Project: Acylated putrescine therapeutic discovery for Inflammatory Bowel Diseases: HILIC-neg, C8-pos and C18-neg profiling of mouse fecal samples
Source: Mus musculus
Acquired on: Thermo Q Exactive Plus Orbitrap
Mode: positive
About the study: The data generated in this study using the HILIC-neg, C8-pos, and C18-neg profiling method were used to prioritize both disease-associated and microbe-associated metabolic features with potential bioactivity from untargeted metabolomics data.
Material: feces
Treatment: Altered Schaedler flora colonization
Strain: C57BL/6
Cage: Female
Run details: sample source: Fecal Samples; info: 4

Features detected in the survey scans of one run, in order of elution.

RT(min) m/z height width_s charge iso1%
3.21 517.159 3.5e5 5 1 25
3.21 309.087 2.1e5 4 1 21
3.21 377.280 2.0e5 6 - -
3.21 405.225 1.9e5 4 1 21
3.21 589.304 8.8e5 3 1 37
3.21 320.280 3.7e5 3 1 16
3.22 458.296 2.9e5 5 1 24
3.22 340.233 4.8e5 5 - -
3.22 567.282 3.6e5 6 - -
3.22 614.286 3.0e5 5 - -
3.23 897.343 2.6e5 3 1 50
3.23 392.218 2.0e5 3 1 37
3.24 345.189 2.3e5 5 1 13
3.24 323.207 9.5e5 6 - -
3.24 505.266 7.1e5 3 1 28
3.24 527.248 1.9e5 4 1 25
3.24 637.216 2.1e5 4 - -
3.24 502.323 2.1e5 5 - -
3.27 611.267 7.0e5 3 1 32
3.28 299.110 2.1e5 4 - -
3.28 496.274 2.1e5 5 - -
3.28 519.282 3.0e5 4 1 26
3.28 327.142 2.7e5 9 1 20
3.29 532.295 5.4e5 3 1 28
3.29 238.141 2.6e5 4 - -
3.29 584.274 1.9e5 9 - -
3.29 277.128 4.2e5 5 1 15
3.29 384.259 2.6e5 4 1 18
3.30 442.265 2.3e5 4 - -
3.30 487.255 1.9e5 3 1 23
3.30 591.302 2.1e5 4 - -
3.30 507.274 2.1e5 3 1 31
3.31 254.173 6.6e5 5 1 14
3.31 450.234 2.4e5 3 1 20
3.31 309.227 2.3e5 5 1 21
3.32 252.157 4.4e5 11 1 15
3.32 337.155 2.8e5 3 1 24
3.32 359.137 2.5e5 3 - -
3.32 241.141 2.2e5 12 - -
3.33 373.235 7.6e5 3 1 20
3.33 368.280 1.9e5 4 1 23
3.34 261.110 3.4e5 8 1 17
3.34 546.295 2.8e5 4 1 24
3.34 268.188 6.9e5 13 - -
3.34 428.286 5.7e5 4 1 20
3.34 549.137 3.2e5 6 1 29
3.35 476.359 3.1e5 3 1 33
3.36 547.348 4.3e5 3 - -
3.36 651.361 8.1e5 5 1 35
3.37 567.318 7.3e5 4 1 33
3.37 704.351 2.6e5 3 1 42
3.38 472.312 5.7e5 4 1 26
3.38 686.340 3.2e5 3 1 38
3.38 238.178 2.9e5 10 1 13
3.38 561.292 3.1e5 4 1 44
3.39 334.295 2.2e5 3 1 22
3.40 547.312 3.1e5 3 1 31
3.41 529.295 9.1e5 3 1 34
3.41 516.338 4.5e5 4 1 23
3.41 512.269 4.2e5 2 1 39
3.41 585.230 1.9e5 2 1 31
3.41 584.308 1.9e5 5 - -
3.42 506.249 2.8e5 5 1 31
3.42 573.292 7.5e5 3 1 34
3.42 414.194 4.0e5 3 1 20
3.43 563.248 8.8e5 3 1 32
3.43 595.274 3.0e5 3 1 21
3.43 604.335 2.7e5 3 1 33
3.43 407.204 2.5e5 4 - -
3.43 603.303 6.4e5 4 1 36
3.43 560.364 3.0e5 3 1 26
3.43 662.202 2.2e5 3 1 35
3.43 585.397 2.1e5 2 1 28
3.43 610.372 1.9e5 3 1 44
3.44 625.284 3.0e5 2 1 31
3.44 656.185 2.6e5 3 1 28
3.44 618.238 8.1e5 3 1 31
3.44 325.249 3.4e5 3 1 27
3.44 542.252 3.1e5 3 1 31
3.44 561.327 2.5e5 2 - -
3.44 367.210 2.1e5 20 1 23
3.44 579.280 1.9e5 5 - -
3.44 438.285 1.0e6 3 - -
3.44 403.230 4.9e5 4 1 15
3.44 557.297 4.1e5 5 1 32
3.44 456.281 4.1e5 4 1 21
3.44 651.230 2.8e5 3 - -
3.46 547.361 1.9e5 11 1 47
3.46 450.285 1.9e5 3 - -
3.46 533.272 3.0e5 2 1 32
3.46 580.350 2.5e5 3 1 30
3.46 382.251 2.1e5 4 - -
3.46 225.110 2.0e5 3 - -
3.47 230.175 6.0e5 3 1 14
3.48 621.364 5.3e5 3 1 27
3.48 242.175 2.1e5 3 - -
3.48 567.282 5.1e5 6 1 27
3.48 561.267 3.9e5 5 - -
3.48 596.345 3.3e5 4 1 36
3.48 1053.573 8.3e5 2 1 52
3.48 565.264 7.1e5 2 1 41
3.48 553.339 4.7e5 5 - -
3.48 525.272 4.7e5 2 1 32
3.48 622.234 4.0e5 4 - -
3.48 557.255 3.5e5 3 2 67
3.48 649.345 1.9e5 3 1 37
3.49 554.246 1.1e6 3 1 31
3.49 497.305 7.3e5 3 1 32
3.49 496.273 4.8e5 4 1 36
3.49 410.221 3.8e5 5 1 19
3.49 1075.555 3.5e5 2 1 55
3.49 476.239 3.4e5 3 1 33
3.49 652.363 3.0e5 2 - -
3.49 369.225 2.9e5 7 - -
3.49 1048.620 1.9e5 2 1 76
3.49 547.341 1.9e5 3 - -
3.49 514.284 8.6e5 4 1 45
3.49 442.301 7.8e5 4 1 24
3.49 515.315 6.2e5 3 - -
3.49 577.264 6.1e5 3 1 34
3.49 537.271 4.6e5 2 - -
3.49 450.270 1.9e5 3 - -
3.50 673.342 3.2e5 3 - -
3.50 554.777 2.1e5 3 - -
3.50 698.322 1.8e5 3 1 58
3.50 484.242 6.8e5 2 1 28
3.50 509.357 2.2e5 2 - -
3.50 514.254 2.2e5 2 - -
3.50 589.322 1.9e5 4 - -
3.51 486.328 1.1e6 3 1 20
3.51 428.210 5.5e5 3 1 24
3.51 549.272 1.9e5 3 - -
3.52 458.348 2.6e5 3 - -
3.52 261.110 2.5e5 3 - -
3.52 318.275 2.4e5 5 - -
3.53 238.178 3.4e5 3 - -
3.54 530.354 7.5e5 4 1 27
3.54 538.303 6.9e5 3 1 33
3.54 362.217 2.8e5 14 - -
3.54 543.280 4.6e5 4 1 38
3.54 470.296 2.9e5 6 - -
3.54 501.270 2.3e5 3 1 36
3.54 571.312 2.2e5 14 - -
3.54 454.301 1.9e5 3 - -
3.55 574.380 4.3e5 3 1 28
3.55 279.093 3.0e5 4 1 21
3.55 314.233 5.5e5 6 1 22
3.56 404.174 1.9e5 3 - -
3.57 246.243 6.7e5 3 1 15
3.57 449.154 5.9e5 14 1 25
3.57 618.406 2.7e5 3 - -
3.57 633.349 2.2e5 6 1 41
3.57 386.290 7.7e5 3 1 26
3.58 460.291 4.4e5 9 - -
3.58 254.173 3.1e5 3 - -
3.58 241.141 3.0e5 6 1 14
3.58 232.191 2.8e5 3 - -
3.58 535.305 2.4e5 3 1 48
3.58 427.267 2.1e5 7 - -
3.58 298.199 6.5e5 5 - -
3.58 413.305 4.1e5 3 1 34
3.58 484.364 3.8e5 3 1 27
3.58 554.276 3.0e5 3 - -
3.58 478.263 2.9e5 3 1 34
3.58 431.316 2.7e5 4 1 30
3.58 576.258 2.6e5 3 - -
3.58 225.196 2.3e5 3 - -
3.58 603.302 2.0e5 3 1 32
3.58 255.159 1.9e5 18 - -
3.59 489.320 2.6e5 4 1 32
3.59 238.067 3.8e5 15 - -
3.59 514.322 2.5e5 3 - -
3.60 386.254 1.0e6 5 1 22
3.60 412.236 9.1e5 4 1 19
3.61 439.290 5.6e5 4 1 26
3.61 358.259 3.6e5 3 - -
3.61 527.285 2.2e5 3 1 25
3.61 461.272 4.5e5 4 - -
3.61 347.243 2.4e5 3 - -
3.61 500.264 2.0e5 3 - -
3.62 377.136 3.3e5 2 1 25
3.62 311.222 3.0e5 5 - -
3.62 312.215 1.9e5 20 - -
3.62 384.274 8.8e5 5 1 22
3.62 531.310 6.1e5 3 1 34
3.62 355.154 3.0e5 3 1 27
3.62 256.191 2.8e5 4 - -
3.62 509.357 2.8e5 2 1 28
3.62 277.143 2.1e5 11 - -
3.63 597.288 4.1e5 3 1 39
3.63 310.199 2.3e5 5 - -
3.63 343.188 1.9e5 3 - -
3.64 460.244 1.1e6 11 1 30
3.64 464.284 8.7e5 3 1 29
3.64 695.379 2.4e5 3 1 36
3.64 544.369 1.0e6 4 1 30
3.64 517.331 6.1e5 3 1 39
3.64 298.178 4.7e5 3 - -
3.64 401.337 3.0e5 4 1 29
3.64 482.294 2.9e5 3 1 42
